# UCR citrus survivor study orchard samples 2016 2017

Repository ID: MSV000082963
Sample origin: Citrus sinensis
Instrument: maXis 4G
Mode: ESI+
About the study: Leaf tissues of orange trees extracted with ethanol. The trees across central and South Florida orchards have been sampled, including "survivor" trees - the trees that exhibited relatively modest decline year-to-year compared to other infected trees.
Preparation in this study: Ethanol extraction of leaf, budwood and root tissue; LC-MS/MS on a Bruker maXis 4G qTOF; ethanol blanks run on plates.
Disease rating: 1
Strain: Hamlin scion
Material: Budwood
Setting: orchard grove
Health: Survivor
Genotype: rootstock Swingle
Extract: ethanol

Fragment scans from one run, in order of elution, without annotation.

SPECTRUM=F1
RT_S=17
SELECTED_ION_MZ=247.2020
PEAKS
104.107;1.00
105.113;0.15
130.084;0.05
144.104;0.14
174.040;0.12
228.051;0.06
247.202;0.34

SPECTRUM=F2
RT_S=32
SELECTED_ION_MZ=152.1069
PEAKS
103.050;0.05
105.066;0.10
117.093;0.09
121.065;0.44
129.981;0.07
146.033;0.15
152.105;1.00

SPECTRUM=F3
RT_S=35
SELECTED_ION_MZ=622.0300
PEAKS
117.074;0.04
121.030;0.05
201.009;0.05
202.021;0.04
204.089;0.03
204.977;0.04
222.964;0.05
227.957;0.04
238.089;0.03
265.944;0.04
269.939;0.05
274.932;0.05
290.929;0.03
316.895;0.03
322.989;0.04
329.958;0.04
331.964;0.03
341.133;0.04
349.971;0.03
366.973;0.03
395.070;0.04
399.126;0.03
413.858;0.03
417.973;0.05
421.033;0.05
430.010;0.05
440.900;0.04
457.987;0.05
473.013;0.04
477.978;0.05
506.874;0.03
523.974;0.03
524.813;0.04
540.010;0.11
558.029;0.07
622.030;1.00

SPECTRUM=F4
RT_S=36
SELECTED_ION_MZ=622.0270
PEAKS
123.015;0.04
125.992;0.06
181.065;0.06
206.021;0.07
211.182;0.05
218.009;0.06
243.051;0.05
243.938;0.04
245.937;0.06
274.927;0.04
287.947;0.09
289.945;0.03
291.939;0.04
309.950;0.04
310.935;0.06
311.944;0.05
333.955;0.04
334.908;0.04
338.949;0.04
351.959;0.06
364.065;0.04
394.162;0.04
413.976;0.07
420.470;0.04
430.857;0.04
433.988;0.04
451.746;0.03
452.936;0.05
477.955;0.03
500.674;0.08
520.008;0.04
540.010;0.11
558.019;0.09
584.655;0.05
594.715;0.06
622.027;1.00

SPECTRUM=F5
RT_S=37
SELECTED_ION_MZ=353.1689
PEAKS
127.070;0.03
135.056;0.06
143.067;0.07
148.076;0.30
160.076;1.00
177.005;0.06
191.102;0.05
191.120;0.08
192.019;0.06
203.965;0.05
212.991;0.05
215.956;0.07
217.010;0.05
225.081;0.04
233.135;0.05
250.911;0.07
263.039;0.04
286.896;0.04
301.913;0.04
310.127;0.29
312.129;0.05
322.126;0.17
326.881;0.05
329.188;0.03
346.188;0.03
348.095;0.07
351.051;0.04

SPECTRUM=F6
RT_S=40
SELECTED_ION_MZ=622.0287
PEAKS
121.995;0.05
190.957;0.06
209.945;0.04
239.944;0.06
244.922;0.04
246.918;0.04
248.917;0.04
249.910;0.04
252.935;0.05
254.996;0.04
265.939;0.05
269.936;0.09
287.946;0.04
289.941;0.04
309.951;0.05
329.954;0.11
331.959;0.09
340.784;0.03
371.966;0.03
377.025;0.03
395.873;0.04
395.965;0.04
398.944;0.04
405.790;0.03
413.974;0.05
452.984;0.03
475.100;0.05
475.989;0.08
484.014;0.04
540.002;0.06
540.029;0.07
546.100;0.04
558.011;0.06
560.916;0.03
613.827;0.03
622.028;1.00

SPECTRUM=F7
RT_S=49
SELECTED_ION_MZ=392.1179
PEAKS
85.032;0.04
111.043;0.03
127.039;1.00
128.043;0.06
129.046;0.04
145.060;0.04
151.039;0.06
166.083;0.10
169.053;0.05
193.059;0.06
217.047;0.03
231.009;0.03
258.988;0.03
327.170;0.03
329.184;0.03
347.197;0.04
370.187;0.03
375.095;0.15

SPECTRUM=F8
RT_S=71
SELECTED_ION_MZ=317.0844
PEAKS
77.039;0.07
79.052;0.04
101.022;0.11
105.034;1.00
106.036;0.15
107.042;0.06
119.039;0.07
122.025;0.09
123.045;0.31
124.041;0.05
127.038;0.08
129.016;0.06
149.058;0.53
150.065;0.07
156.115;0.09
165.041;0.11
195.065;0.06
201.153;0.08
205.053;0.04
233.983;0.07
245.885;0.04
251.057;0.16
259.097;0.06
264.968;0.05
293.961;0.03
297.064;0.04
299.154;0.08
317.084;0.42

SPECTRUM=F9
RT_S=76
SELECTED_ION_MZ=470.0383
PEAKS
106.036;0.12
156.982;0.13
164.982;0.12
184.952;0.11
197.011;0.11
198.969;0.25
208.988;0.11
216.981;1.00
221.004;0.11
229.083;0.29
234.990;0.44
236.962;0.11
240.981;0.29
242.995;0.12
252.975;0.21
253.003;0.15
258.993;0.13
270.988;0.21
281.062;0.11
282.979;0.37
285.993;0.13
294.989;0.30
301.001;0.15
320.991;0.26
325.007;0.12
326.019;0.14
343.011;0.34
350.949;0.17
359.029;0.11
361.020;0.79
410.229;0.14
429.008;0.61
445.030;0.14
447.022;0.67
448.034;0.23
470.032;0.27

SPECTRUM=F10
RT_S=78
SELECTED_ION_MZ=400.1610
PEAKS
121.065;0.53
122.061;0.07
127.038;0.05
133.044;0.04
151.037;0.03
152.107;0.14
153.109;0.05
177.061;0.03
200.137;0.03
207.126;0.04
216.972;0.03
219.019;0.03
257.040;0.04
257.112;0.02
281.000;0.03
281.031;0.04
293.105;0.02
296.152;0.03
309.003;0.05
327.935;0.04
332.045;0.03
336.971;0.02
337.144;0.05
337.283;0.05
338.116;0.05
339.092;0.05
350.901;0.03
353.024;0.02
356.173;0.06
371.027;0.05
377.001;0.04
381.948;0.03
382.155;0.04
389.105;0.03
398.078;0.03
400.164;1.00

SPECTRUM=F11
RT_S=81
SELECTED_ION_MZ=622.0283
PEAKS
163.029;0.04
163.053;0.07
195.072;0.05
206.969;0.05
210.039;0.07
227.964;0.05
247.934;0.08
250.913;0.05
257.039;0.04
269.984;0.06
289.956;0.06
291.097;0.05
294.086;0.05
309.962;0.06
310.123;0.05
366.141;0.08
367.175;0.04
386.945;0.05
387.133;0.05
391.014;0.06
393.968;0.05
414.941;0.04
441.012;0.07
477.914;0.05
477.998;0.15
485.899;0.05
540.000;0.24
541.014;0.07
548.964;0.06
558.013;0.06
573.095;0.05
575.126;0.04
582.851;0.05
582.917;0.05
620.194;0.05
622.027;1.00

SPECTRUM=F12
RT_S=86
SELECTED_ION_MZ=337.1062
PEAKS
85.029;0.03
102.053;0.04
109.028;0.03
123.084;0.06
127.039;0.04
133.066;0.06
135.120;0.03
153.053;0.03
155.071;0.03
157.086;0.04
161.059;0.12
172.946;0.04
174.085;0.03
175.020;0.21
181.083;0.03
185.079;0.03
197.082;0.03
201.036;0.04
203.076;0.05
215.094;0.04
216.985;0.03
218.078;0.03
229.937;0.05
231.048;0.03
244.025;0.05
247.046;0.04
265.020;0.03
285.992;0.05
303.106;0.06
304.063;0.05
305.061;0.04
307.087;0.03
323.044;0.03
331.858;0.03
333.036;0.03
337.103;1.00

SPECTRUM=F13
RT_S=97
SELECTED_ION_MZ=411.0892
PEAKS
96.043;0.08
99.040;0.07
116.044;0.07
117.033;0.19
121.064;0.26
127.035;0.06
136.061;0.20
145.031;0.19
177.052;0.13
178.062;0.09
188.008;0.05
194.976;0.07
199.011;0.06
199.035;0.16
200.035;0.07
211.056;0.05
219.072;0.05
232.983;0.08
233.031;0.13
246.914;0.05
248.031;0.07
302.088;0.07
307.104;0.06
314.136;0.05
320.039;0.05
325.087;0.09
328.005;0.07
333.889;0.05
343.018;0.07
372.059;0.05
376.149;0.05
393.054;0.07
394.145;0.05
396.204;0.05
409.075;1.00
411.089;0.94

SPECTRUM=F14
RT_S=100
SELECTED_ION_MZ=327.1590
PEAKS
145.029;0.05
165.059;0.06
173.052;0.05
177.055;0.07
182.079;0.05
185.011;0.05
199.086;0.07
201.095;0.06
207.064;0.06
211.078;0.15
212.081;0.09
217.043;0.05
225.084;0.06
226.054;0.06
227.072;0.07
237.089;0.05
239.060;0.07
241.047;0.10
244.077;0.07
246.083;0.05
252.080;0.05
255.060;0.05
256.094;0.05
257.120;0.09
260.099;0.05
267.100;0.05
269.115;0.05
271.094;0.21
285.107;0.06
288.198;0.05
296.151;0.06
297.034;0.05
297.110;0.23
321.092;0.05
325.236;0.06
327.162;1.00

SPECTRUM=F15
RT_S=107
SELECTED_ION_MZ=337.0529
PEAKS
98.977;0.02
130.084;0.02
147.043;0.03
153.054;0.02
154.057;0.02
162.992;0.02
180.111;0.03
184.831;0.02
187.018;0.02
196.066;0.04
199.077;0.02
215.005;0.03
221.187;0.02
237.031;0.03
288.154;0.02
289.126;0.03
315.169;0.02
319.148;0.03
319.991;0.02
325.180;0.04
327.960;0.02
333.140;0.02
335.111;0.04
337.053;1.00

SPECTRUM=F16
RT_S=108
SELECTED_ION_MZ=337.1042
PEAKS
91.057;0.07
102.057;0.06
117.035;0.08
127.044;0.10
133.096;0.08
149.060;0.05
153.056;0.06
155.072;0.03
161.053;0.06
164.052;0.05
189.038;0.06
196.067;0.06
201.050;0.05
205.025;0.05
215.272;0.07
223.052;0.05
237.075;0.06
248.202;0.04
275.083;0.03
276.061;0.06
291.908;0.07
299.137;0.04
311.066;0.04
313.136;0.03
317.133;0.02
319.046;0.08
334.787;0.03
335.114;0.04
337.108;1.00

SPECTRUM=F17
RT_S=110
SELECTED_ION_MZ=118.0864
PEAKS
97.571;0.11
118.085;1.00

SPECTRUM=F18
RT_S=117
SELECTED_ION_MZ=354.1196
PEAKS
85.024;0.12
105.047;0.08
121.026;0.08
121.047;0.09
121.065;0.46
122.070;0.09
130.049;0.26
131.050;0.12
138.089;0.10
145.050;0.05
168.079;0.06
171.084;0.06
175.038;0.08
177.061;0.11
180.079;0.07
204.101;0.06
208.064;0.10
209.081;0.06
222.113;0.22
238.953;0.08
249.054;0.11
250.067;0.18
250.110;1.00
251.110;0.14
264.072;0.08
266.089;0.09
268.115;0.32
268.142;0.13
286.021;0.09
330.158;0.09
336.107;0.06
336.159;0.10
337.101;0.08
345.703;0.10
352.131;0.11
354.118;0.32

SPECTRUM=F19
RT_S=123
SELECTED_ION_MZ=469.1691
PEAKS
85.029;0.05
116.983;0.03
119.085;0.03
121.041;0.03
132.020;0.03
136.077;0.04
145.051;0.03
163.060;0.03
177.007;0.04
177.055;0.04
210.073;0.03
213.057;0.04
232.070;0.09
248.978;0.03
249.121;0.03
259.088;0.04
269.122;0.04
270.054;0.03
271.078;0.03
273.060;0.06
273.163;0.03
291.050;0.04
315.063;0.03
315.136;0.04
317.083;0.04
318.091;0.03
320.067;0.04
341.981;0.04
369.163;0.03
375.093;0.06
376.023;0.03
381.097;0.03
398.041;0.03
449.175;0.03
455.293;0.03
469.170;1.00

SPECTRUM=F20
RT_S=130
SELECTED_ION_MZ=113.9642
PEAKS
90.952;0.22
113.964;1.00

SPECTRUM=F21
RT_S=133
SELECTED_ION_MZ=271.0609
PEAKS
93.905;0.08
95.085;0.07
100.050;0.08
118.064;0.12
120.080;1.00
131.009;0.07
142.059;0.10
146.058;0.15
146.986;0.06
154.071;0.08
166.087;0.38
172.079;0.09
178.050;0.10
188.075;0.24
189.075;0.10
200.082;0.10
202.086;0.11
204.916;0.11
206.078;0.48
207.082;0.22
220.068;0.07
230.079;0.08
234.073;0.18
235.073;0.08
237.067;0.12
238.075;0.11
245.090;0.07
246.037;0.09
249.075;0.09
250.080;0.10
252.084;0.24
253.092;0.29
256.135;0.21
257.069;0.08
266.068;0.08
271.061;0.27

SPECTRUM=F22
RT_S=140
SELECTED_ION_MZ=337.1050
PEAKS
84.079;0.05
129.069;0.02
139.086;0.04
145.023;0.04
178.066;0.05
199.061;0.03
200.046;0.04
212.061;0.07
218.062;0.06
221.961;0.04
264.259;0.02
264.990;0.07
265.084;0.03
266.063;0.04
277.083;0.03
281.070;0.12
291.075;0.05
292.152;0.03
295.038;0.03
305.063;0.03
316.906;0.07
321.088;0.03
328.960;0.06
334.005;0.05
337.107;1.00

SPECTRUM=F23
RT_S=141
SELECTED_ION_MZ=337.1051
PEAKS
109.101;0.02
116.982;0.02
136.077;0.02
146.064;0.02
146.972;0.02
155.073;0.02
167.072;0.02
173.055;0.02
174.965;0.02
177.003;0.04
177.052;0.06
195.013;0.02
195.066;0.02
201.017;0.02
209.048;0.03
222.101;0.02
227.102;0.02
234.086;0.02
235.069;0.02
246.107;0.02
258.002;0.02
264.058;0.02
272.066;0.09
278.009;0.02
281.074;0.06
289.025;0.04
290.053;0.03
293.047;0.03
293.068;0.03
303.100;0.02
305.090;0.02
305.315;0.03
308.074;0.02
314.086;0.11
315.088;0.02
337.103;1.00

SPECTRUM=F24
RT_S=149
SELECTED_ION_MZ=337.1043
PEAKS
111.082;0.07
115.031;0.05
127.042;0.04
161.060;0.04
165.020;0.06
167.031;0.08
167.076;0.09
177.018;0.12
177.051;0.07
204.083;0.05
205.973;0.06
234.966;0.04
239.018;0.04
247.077;0.04
249.199;0.07
252.023;0.04
273.021;0.04
278.298;0.05
296.071;0.14
315.075;0.03
316.093;0.08
321.096;0.08
335.108;0.10
337.106;1.00

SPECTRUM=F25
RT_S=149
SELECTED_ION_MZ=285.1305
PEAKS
131.053;0.03
133.047;0.06
135.115;0.06
137.134;0.04
147.118;0.05
148.070;0.03
161.053;0.05
180.038;0.05
184.089;0.06
199.065;0.03
207.141;0.05
218.931;0.05
227.033;0.03
250.834;0.02
251.065;0.04
251.313;0.02
258.076;0.06
260.038;0.06
263.070;0.05
264.079;0.06
267.157;0.03
268.155;0.04
283.101;0.03
285.130;1.00

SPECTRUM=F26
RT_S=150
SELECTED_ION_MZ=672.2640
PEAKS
119.051;0.09
121.065;0.25
137.061;0.08
138.093;0.17
145.030;0.18
174.052;0.05
175.038;0.15
177.055;1.00
178.057;0.12
179.066;0.08
195.065;0.04
201.056;0.08
207.065;0.61
208.076;0.06
219.099;0.06
231.064;0.06
261.053;0.04
321.099;0.06
325.109;0.12
337.102;0.07
338.102;0.05
339.112;0.14
347.074;0.29
348.081;0.08
351.108;0.06
369.116;0.12
373.133;0.05
474.176;0.07
475.173;0.09
509.148;0.06
535.174;0.06
624.245;0.18
625.237;0.07
654.256;0.19
655.262;0.07
672.265;0.79

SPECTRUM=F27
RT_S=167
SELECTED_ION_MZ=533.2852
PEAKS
93.064;0.04
146.064;0.04
147.042;0.07
160.075;0.03
175.040;0.25
176.042;0.04
177.050;0.09
190.089;0.03
207.065;1.00
208.068;0.07
234.065;0.04
259.097;0.04
307.092;0.03
325.106;0.04
351.104;0.04
352.126;0.04
360.112;0.03
369.112;0.10
533.288;0.54

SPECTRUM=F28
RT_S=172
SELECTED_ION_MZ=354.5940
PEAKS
84.962;0.13
115.055;0.13
145.048;0.12
149.058;0.12
153.018;0.32
165.073;0.11
174.965;0.12
177.052;0.17
178.081;0.11
179.042;0.16
186.036;0.12
186.968;0.11
189.004;0.15
201.058;0.15
206.024;0.12
209.976;0.13
213.052;0.13
214.046;0.13
243.009;0.12
243.063;0.11
252.038;0.16
262.060;0.11
271.070;0.11
273.021;0.16
277.002;0.12
293.071;0.12
303.051;0.14
303.086;0.78
304.084;0.19
311.992;0.14
325.070;0.39
326.081;0.13
334.054;0.12
334.086;0.29
339.091;0.18
343.085;1.00

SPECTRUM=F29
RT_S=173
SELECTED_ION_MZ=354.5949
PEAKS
128.982;0.12
131.951;0.10
132.961;0.10
137.061;0.27
143.003;0.11
145.029;0.10
147.065;0.13
153.016;0.10
158.039;0.11
162.983;0.09
177.052;0.12
203.971;0.10
208.075;0.10
210.034;0.18
218.069;0.10
231.044;0.10
234.968;0.10
237.028;0.26
243.013;0.10
267.038;0.11
289.062;0.14
290.056;0.12
300.010;0.09
303.090;1.00
305.027;0.10
324.989;0.09
325.083;0.31
325.235;0.16
327.024;0.11
334.096;0.18
334.311;0.13
336.081;0.15
337.996;0.13
341.036;0.09
343.080;0.49
345.026;0.19

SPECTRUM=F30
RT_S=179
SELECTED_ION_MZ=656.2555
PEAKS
85.028;0.08
121.066;0.05
137.059;0.12
138.100;0.04
145.051;0.04
149.066;0.04
151.041;0.04
201.053;0.09
205.072;0.04
207.063;0.04
219.055;0.04
219.102;0.50
219.145;0.04
220.099;0.05
222.116;0.03
237.112;0.27
277.086;0.04
305.084;0.12
322.079;0.04
325.119;0.03
332.056;0.11
337.108;0.25
338.107;0.04
347.028;0.06
347.077;1.00
348.079;0.17
349.084;0.04
355.115;0.06
391.177;0.03
467.150;0.05
487.155;0.03
517.175;0.04
575.207;0.04
624.240;0.06
653.184;0.06
654.255;0.29

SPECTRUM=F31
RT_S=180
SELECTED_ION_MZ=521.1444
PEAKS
133.100;0.08
137.061;0.23
147.045;0.10
152.031;0.12
170.040;0.12
175.039;0.52
177.053;0.06
181.049;0.12
199.075;0.07
201.052;0.33
207.066;1.00
208.063;0.07
213.054;0.08
233.062;0.09
234.069;0.09
245.064;0.10
250.062;0.11
251.067;0.08
262.062;0.18
277.087;0.17
281.084;0.07
290.053;0.13
305.081;0.48
306.085;0.06
309.117;0.11
325.111;0.14
337.108;0.49
338.115;0.19
355.121;0.13
356.118;0.09
359.095;0.10
371.113;0.07
395.111;0.13
429.087;0.10
469.109;0.08
496.124;0.06

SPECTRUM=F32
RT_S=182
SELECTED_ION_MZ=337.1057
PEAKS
128.983;0.03
147.017;0.03
147.117;0.04
177.055;0.12
178.065;0.04
203.191;0.03
207.062;0.07
211.204;0.04
234.065;0.03
251.080;0.03
260.042;0.05
261.027;0.02
262.939;0.04
267.055;0.03
270.101;0.03
273.056;0.02
292.969;0.02
301.093;0.02
307.067;0.04
309.381;0.05
313.074;0.03
316.077;0.04
316.701;0.03
316.859;0.03
317.057;0.05
318.035;0.03
326.111;0.05
331.218;0.03
335.291;0.02
337.105;1.00

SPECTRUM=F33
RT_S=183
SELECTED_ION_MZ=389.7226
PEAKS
86.093;0.09
87.099;0.04
130.066;0.06
132.080;0.04
141.102;0.06
155.088;0.04
159.087;0.06
167.079;0.06
170.058;0.06
176.110;0.04
177.042;0.04
185.102;0.15
194.092;0.05
194.132;0.07
207.068;0.04
207.104;0.04
237.134;0.05
254.139;0.05
284.161;0.04
297.038;0.04
297.675;0.05
298.164;0.09
308.072;0.04
309.187;0.04
340.212;0.17
340.711;0.10
341.203;0.05
351.214;0.08
354.208;0.12
354.708;0.11
355.185;0.04
372.176;0.04
375.724;0.10
376.223;0.17
376.737;0.04
389.722;1.00

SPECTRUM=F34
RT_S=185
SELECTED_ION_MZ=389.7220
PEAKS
81.033;0.04
86.094;0.05
97.027;0.04
112.092;0.04
138.125;0.05
139.040;0.05
144.083;0.03
149.024;0.04
149.058;0.07
164.099;0.03
174.113;0.04
219.022;0.05
228.030;0.04
229.091;0.04
235.112;0.04
237.134;0.05
244.112;0.04
254.163;0.04
263.117;0.04
281.062;0.04
298.170;0.04
307.121;0.03
309.189;0.04
310.084;0.04
339.132;0.04
340.201;0.07
340.705;0.04
341.704;0.05
346.050;0.04
354.202;0.11
367.193;0.05
370.121;0.05
375.674;0.04
383.177;0.05
388.162;0.04
389.723;1.00

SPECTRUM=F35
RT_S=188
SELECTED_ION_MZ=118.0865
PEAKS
75.024;0.06
118.086;1.00

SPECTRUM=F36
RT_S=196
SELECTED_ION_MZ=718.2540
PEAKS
131.049;0.09
137.058;0.16
148.061;0.05
149.059;0.07
151.039;0.25
152.044;0.07
153.057;0.05
163.075;0.07
167.070;0.08
177.056;0.11
181.053;0.05
181.086;0.08
191.072;0.57
192.075;0.10
194.050;0.05
207.066;0.17
209.082;0.93
210.080;0.12
211.075;0.05
223.038;0.07
263.089;0.14
264.096;0.05
276.072;0.05
292.073;0.05
307.082;0.05
312.081;0.04
325.104;0.20
339.109;0.05
351.113;0.09
355.121;0.15
387.148;1.00
388.150;0.27
487.154;0.10
488.168;0.07
557.169;0.05
718.264;0.11

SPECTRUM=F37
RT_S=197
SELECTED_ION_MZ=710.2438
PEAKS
120.090;0.14
137.065;0.14
145.066;0.24
153.053;0.70
161.066;0.15
177.055;1.00
189.060;0.19
201.052;0.27
207.064;0.21
213.055;0.12
217.084;0.11
246.067;0.12
266.094;0.19
277.085;0.15
293.089;0.13
317.079;0.11
319.080;0.11
322.082;0.11
325.119;0.11
326.156;0.13
329.106;0.17
337.061;0.12
337.115;0.27
353.099;0.25
355.121;0.36
367.072;0.11
390.129;0.12
409.153;0.12
440.127;0.15
468.131;0.44
492.155;0.11
500.160;0.59
501.161;0.16
516.118;0.34
530.164;0.45
705.554;0.16

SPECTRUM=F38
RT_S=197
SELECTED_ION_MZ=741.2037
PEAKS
127.039;0.08
137.061;0.18
145.029;0.13
149.068;0.08
161.064;0.10
163.073;0.08
167.071;0.10
176.047;0.08
177.055;0.56
201.054;0.49
207.068;0.09
211.098;0.08
213.051;0.09
233.156;0.08
265.084;0.10
277.078;0.09
278.083;0.10
290.054;0.28
291.033;0.09
305.080;0.31
306.082;0.22
307.099;0.19
309.087;0.08
325.106;0.37
326.109;0.12
337.033;0.09
337.108;0.71
338.113;0.18
353.102;0.10
355.117;1.00
356.121;0.14
367.140;0.10
377.409;0.12
383.114;0.09
385.126;0.11
709.340;0.09

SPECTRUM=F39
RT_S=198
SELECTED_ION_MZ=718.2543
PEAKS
131.046;0.08
133.028;0.21
137.059;0.20
147.040;0.08
151.038;0.16
167.069;0.12
175.044;0.08
177.052;0.22
181.049;0.32
187.077;0.07
191.072;0.35
193.080;0.08
205.084;0.09
209.079;1.00
210.084;0.14
263.095;0.12
264.085;0.08
295.087;0.08
301.070;0.08
325.103;0.42
326.109;0.15
327.118;0.08
337.105;0.19
353.094;0.10
355.113;0.13
385.142;0.07
387.144;0.94
388.152;0.12
389.155;0.08
417.159;0.19
487.158;0.17
488.174;0.07
536.225;0.08
557.156;0.08
716.315;0.08
718.244;0.09

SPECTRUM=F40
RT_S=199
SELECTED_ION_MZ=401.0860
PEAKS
105.034;1.00
106.035;0.23
124.046;0.11
131.089;0.12
137.058;0.08
140.958;0.15
146.102;0.11
147.044;0.12
153.054;0.24
163.081;0.11
175.042;0.17
181.062;0.10
192.936;0.08
195.095;0.16
208.066;0.10
211.064;0.08
221.062;0.11
227.980;0.18
228.040;0.09
233.040;0.11
237.023;0.09
248.975;0.12
279.045;0.11
294.082;0.16
297.074;0.18
299.053;0.11
299.102;0.13
311.101;0.09
317.059;0.08
336.271;0.09
337.169;0.08
343.094;0.10
349.067;0.12
351.106;0.09
374.134;0.13
385.160;0.19
